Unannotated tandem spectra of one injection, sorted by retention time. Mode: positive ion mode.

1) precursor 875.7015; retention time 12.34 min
263.2363	0.025
575.5027	0.578
576.5064	1.000
577.5181	0.395
578.5217	0.690
601.5186	0.425
602.5218	0.857
603.5339	0.090
604.5358	0.181
840.7515	0.025
858.7586	0.183
875.7042	0.082

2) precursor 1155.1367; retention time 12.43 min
264.2668	0.027
575.4977	0.023
601.5110	0.045
614.6192	0.016
634.6482	0.019
786.7660	0.094
855.7266	0.023
857.7454	0.021
870.8651	0.286
872.8723	0.174
872.9148	0.019
880.7507	0.019
882.7549	0.024
883.7523	0.022
898.8948	0.244
908.7744	0.022
916.9195	0.016
987.7586	0.023
1059.7598	0.057
1077.7346	0.018
1089.7911	0.040
1155.1282	1.000

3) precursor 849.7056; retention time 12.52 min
548.4754	0.021
549.4871	0.441
550.4898	0.793
551.5031	0.129
552.5065	0.196
575.5029	0.509
576.5063	1.000
577.5187	0.242
578.5222	0.469
603.5339	0.060
604.5378	0.128
832.7460	0.047

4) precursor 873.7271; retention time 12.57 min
263.2368	0.026
573.4873	0.229
574.4904	0.404
575.5008	0.633
576.5065	1.000
577.5186	0.081
578.5212	0.126
599.5032	0.296
600.5041	0.657
601.5180	0.164
602.5215	0.305
838.7358	0.043
855.7446	0.027
856.7458	0.410

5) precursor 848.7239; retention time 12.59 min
547.4695	0.020
549.4868	0.776
550.4884	0.023
551.5022	0.230
575.5024	1.000
576.5096	0.021
577.5176	0.489
603.5305	0.158
831.7383	0.042

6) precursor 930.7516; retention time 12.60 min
74.0986	0.021
265.2533	0.034
601.5140	0.139
602.5223	0.024
603.5324	0.548
604.5374	0.032
605.5394	0.033
605.5612	0.021
628.5371	0.028
629.5503	0.131
630.5545	0.090
631.5644	1.000
632.5660	0.038
633.5754	0.131
657.5853	0.038
913.8129	0.079
930.7593	0.638

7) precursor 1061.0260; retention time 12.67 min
549.4873	0.006
577.5177	0.138
591.5366	0.015
605.5496	0.078
661.6176	0.008
675.6295	0.009
689.6437	0.007
703.6550	0.010
731.6970	0.007
759.7222	0.088
761.7366	0.244
773.7432	0.012
787.7531	0.159
789.7685	0.006
902.8216	0.006
1061.0175	1.000

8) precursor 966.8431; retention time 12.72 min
88.1138	0.025
599.5086	0.022
617.5228	0.020
644.5302	0.041
881.7560	1.000
884.7609	0.057
906.7587	0.053
908.7286	0.026
908.7701	0.145
922.7579	0.039
949.7863	0.021
966.8393	0.447

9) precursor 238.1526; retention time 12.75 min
59.0510	0.086
73.0280	0.288
88.1136	1.000
99.9774	0.224
101.0592	0.056
112.0449	0.059
137.0332	0.394
137.0735	0.525
155.0895	0.209
177.9835	0.150
178.0155	0.150
178.1022	0.150
196.0982	0.118
196.1106	0.549
196.1393	0.275
196.1495	0.196
196.1638	0.236
197.0831	0.315
203.1304	0.320
221.0951	0.250
221.1498	0.792

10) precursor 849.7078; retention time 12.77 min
549.4864	0.429
550.4901	0.700
551.5020	0.123
552.5058	0.193
575.5023	0.518
576.5048	1.000
577.5178	0.242
578.5206	0.453
603.5340	0.060
604.5366	0.122
832.7451	0.054

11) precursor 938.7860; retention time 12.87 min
591.5649	0.022
853.7236	1.000
856.7427	0.445
878.7293	0.080
880.7407	0.602
894.7211	0.084
921.7997	0.048

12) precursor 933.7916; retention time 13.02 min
74.0985	0.009
102.1294	0.010
577.5111	0.005
578.5159	0.007
603.5331	0.030
604.5389	0.047
605.5490	0.024
606.5485	0.033
631.5682	0.021
632.5702	0.044
633.5826	0.064
634.5830	0.111
635.5883	0.007
660.6096	0.011
851.7090	0.067
875.7145	0.010
916.8312	0.007
933.7851	1.000

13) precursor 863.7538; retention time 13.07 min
59.0643	0.049
562.4880	0.031
563.5037	0.585
564.5060	1.000
565.5208	0.062
566.5225	0.145
575.5047	0.130
576.5079	0.231
577.5196	0.248
578.5213	0.419
589.5182	0.332
590.5234	0.641
591.5345	0.045
592.5352	0.123
603.5349	0.121
604.5361	0.270
846.7634	0.067

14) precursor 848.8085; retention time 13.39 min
547.4726	0.020
549.4880	0.773
550.4917	0.021
551.5026	0.236
575.5036	1.000
576.5066	0.021
577.5189	0.489
603.5332	0.147
831.7430	0.041

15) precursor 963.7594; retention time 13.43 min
641.5114	0.020
878.7258	0.206
881.7543	1.000
903.6938	0.040
905.7543	0.221
919.7257	0.085

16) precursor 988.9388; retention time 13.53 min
102.1278	0.072
575.4958	0.022
603.5309	0.170
605.5435	0.038
689.6412	0.323
691.6516	0.024
882.7602	0.133
903.7390	0.633
905.7369	0.020
905.7745	0.027
906.7590	1.000
907.5261	0.043
928.6774	0.026
929.7115	0.069
930.7562	0.035
944.7383	0.045

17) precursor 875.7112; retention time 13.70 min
263.2363	0.027
575.5032	0.552
576.5056	1.000
577.5182	0.405
578.5220	0.664
601.5193	0.422
602.5225	0.824
603.5343	0.087
604.5382	0.154
840.7516	0.023
858.7625	0.162
875.7091	0.123

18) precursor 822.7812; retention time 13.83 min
521.4553	0.031
522.4606	0.025
523.4719	0.526
548.4769	0.028
549.4875	1.000
550.4911	0.021
551.5025	0.224
577.5182	0.446
805.7224	0.021

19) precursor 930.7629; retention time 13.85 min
74.0987	0.023
100.1120	0.021
339.2881	0.026
601.5167	0.097
602.5237	0.064
603.5364	0.543
604.5367	0.033
605.5493	0.048
629.5483	0.102
630.5472	0.095
631.5636	1.000
633.5820	0.171
657.5992	0.025
913.8040	0.058
913.8343	0.023
927.8791	0.033
930.7581	0.532

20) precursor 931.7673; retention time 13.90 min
601.5178	0.022
602.5192	0.037
603.5346	0.091
604.5381	0.171
605.5617	0.012
606.5485	0.012
629.5485	0.017
630.5557	0.031
631.5652	0.196
632.5682	0.365
633.5821	0.041
634.5826	0.051
914.8235	0.042
931.7745	1.000

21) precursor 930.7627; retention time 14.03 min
601.5176	0.111
602.5235	0.039
603.5327	0.530
604.5427	0.029
605.5427	0.060
629.5479	0.095
630.5515	0.068
631.5654	1.000
632.5690	0.033
633.5812	0.151
913.8195	0.123

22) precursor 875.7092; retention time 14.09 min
263.2370	0.023
575.5016	0.596
576.5052	1.000
577.5176	0.406
578.5218	0.677
601.5175	0.440
602.5214	0.832
603.5338	0.082
604.5383	0.160
840.7487	0.026
858.7623	0.161
875.7070	0.139

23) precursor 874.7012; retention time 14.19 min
263.2359	0.023
575.5029	1.000
576.5082	0.031
577.5175	0.718
601.5185	0.844
603.5331	0.160
839.7509	0.022
857.7579	0.136

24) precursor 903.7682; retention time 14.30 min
601.5186	0.059
602.5228	0.102
603.5333	0.544
604.5378	1.000
605.5481	0.064
606.5523	0.087
630.5527	0.023
886.7913	0.068

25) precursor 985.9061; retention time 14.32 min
100.1137	0.024
102.1269	0.029
578.5193	0.014
601.5140	0.046
602.5237	0.017
603.5431	0.019
604.5234	0.011
604.5445	0.013
605.5527	0.053
686.6136	0.025
688.6259	0.018
827.6951	0.032
827.7381	0.022
879.7301	0.084
900.8276	0.010
903.7344	0.303
925.7450	0.010
927.7399	0.063
932.6514	0.011
967.7629	0.011
968.8829	0.011
985.8945	1.000

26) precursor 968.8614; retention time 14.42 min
88.1129	0.077
852.7246	0.015
883.7606	0.476
908.7484	0.019
908.7800	0.036
910.7762	0.020
910.7973	0.055
968.8555	1.000

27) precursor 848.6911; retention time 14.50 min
547.4716	0.025
549.4872	0.757
550.4910	0.026
551.5026	0.220
575.5020	1.000
576.5072	0.030
577.5176	0.481
603.5351	0.129
831.7407	0.032

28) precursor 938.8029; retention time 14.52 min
59.0642	0.015
551.4968	0.012
591.5536	0.017
850.6607	0.015
853.7238	0.554
853.7704	0.018
856.7111	0.019
856.7406	0.151
878.7219	0.026
880.7519	0.346
938.8161	1.000

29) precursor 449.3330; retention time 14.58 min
59.0633	0.399
88.1112	0.087
99.0494	0.025
104.9892	0.013
127.0885	0.029
151.0540	0.016
212.1064	0.037
287.1378	0.032
308.1806	0.011
329.0189	0.035
342.0073	0.035
362.2059	0.049
366.2409	0.049
387.0882	0.075
388.9567	0.013
389.0791	0.038
389.1196	0.050
404.9933	0.103
405.1566	0.026
407.1790	0.051
414.3043	0.052
449.3373	1.000

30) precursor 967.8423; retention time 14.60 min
645.5361	0.023
851.7137	0.024
882.7573	1.000
885.7419	0.025
885.7955	0.022
907.6799	0.020
907.7769	0.140
909.7848	0.188
923.7590	0.060
967.8427	0.391

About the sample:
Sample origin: Homo sapiens
Method: positive ion mode
Treatment: vehicle control (untreated)
Material: white adipose tissue
Data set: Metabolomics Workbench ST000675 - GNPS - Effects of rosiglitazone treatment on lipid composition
